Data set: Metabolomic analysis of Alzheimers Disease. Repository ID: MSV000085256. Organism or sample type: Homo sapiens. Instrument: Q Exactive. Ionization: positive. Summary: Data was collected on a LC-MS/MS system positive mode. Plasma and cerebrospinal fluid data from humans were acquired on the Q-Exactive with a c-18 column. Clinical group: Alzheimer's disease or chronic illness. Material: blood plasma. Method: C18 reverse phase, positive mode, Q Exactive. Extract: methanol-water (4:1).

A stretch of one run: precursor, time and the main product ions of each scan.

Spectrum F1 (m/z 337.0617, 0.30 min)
m/z	相対強度
337.0619	100
204.0244	27
279.0564	17
132.0033	16
203.0767	15
175.0455	8
138.0526	7
247.0666	7
217.0560	6
233.0508	6

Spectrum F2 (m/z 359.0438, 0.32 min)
m/z	相対強度
359.0437	100
269.0484	53
199.9906	16
287.0590	15
204.0244	14
301.0385	12
132.0033	8
62.9825	8
255.0327	8
257.0484	8

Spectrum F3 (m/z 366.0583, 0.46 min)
m/z	相対強度
366.0585	100
246.0737	40
190.0265	24
143.0317	16
208.0282	11
226.0384	7
278.0327	7
159.1160	2

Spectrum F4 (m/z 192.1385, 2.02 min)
m/z	相対強度
135.0442	100
58.0660	30
107.0497	6
111.9688	2
129.9795	2

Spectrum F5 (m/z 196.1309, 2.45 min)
m/z	相対強度
196.1310	100
113.9641	46
131.9744	42
72.9378	11
90.9482	5
139.0706	4
154.9905	3
138.0664	2
121.0286	2
81.0317	2

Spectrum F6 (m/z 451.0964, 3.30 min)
m/z	相対強度
317.0697	100
293.0696	66
335.0806	50
275.0592	41
451.0980	17
247.0644	13
265.0754	11
193.0549	7
230.7665	5
247.1055	5

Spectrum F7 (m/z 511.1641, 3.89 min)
m/z	相対強度
293.0697	100
275.0589	43
193.0538	14
311.0804	6
175.0426	4
56.9655	4
511.1635	3
267.0913	3
316.0865	3
249.0800	3

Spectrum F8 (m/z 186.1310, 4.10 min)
m/z	相対強度
163.1149	100
93.0372	67
79.0217	67
95.0164	46
61.0112	22
107.0526	20
145.1046	19
74.0971	15
75.0267	13
81.0009	13

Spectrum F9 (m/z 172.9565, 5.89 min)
m/z	相対強度
149.9404	100
150.0143	61
122.0194	44
90.9038	38
131.9299	18
167.9512	16
99.0037	7
131.0855	7
172.9567	6
132.0037	5

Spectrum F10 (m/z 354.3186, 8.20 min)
m/z	相対強度
95.0164	100
93.0372	69
131.0889	54
79.0217	53
117.0734	52
331.3026	37
313.2923	27
71.0863	24
61.0112	16
77.0060	15

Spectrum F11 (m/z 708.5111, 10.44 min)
m/z	相対強度
495.2664	100
439.2036	62
551.3288	40
607.3919	33
383.1407	31
663.4547	15
57.0707	14
327.0777	12
147.1168	2
507.8221	2

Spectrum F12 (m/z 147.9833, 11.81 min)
m/z	相対強度
123.9646	100
124.9684	77
64.9280	41
107.0606	15
66.0346	14
105.9541	8
106.9577	6
147.9847	6
120.0810	2
82.9387	1

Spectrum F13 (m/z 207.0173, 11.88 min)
m/z	相対強度
115.9643	100
133.9747	50
184.0015	12
116.9721	7
165.9910	7
156.9906	7
138.9800	2
102.9567	2
142.9749	2
84.9462	1

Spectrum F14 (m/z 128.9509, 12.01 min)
m/z	相対強度
86.0070	100
85.0075	62
122.0195	46
111.9687	37
59.9311	26
118.9677	23
95.0123	15
94.0126	9
77.0018	6
97.0161	6

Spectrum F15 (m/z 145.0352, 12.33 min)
m/z	相対強度
122.0195	100
121.9664	15
97.0081	11
62.9299	3
145.0353	3
104.0089	2
99.0445	2
78.9976	1
103.9560	1
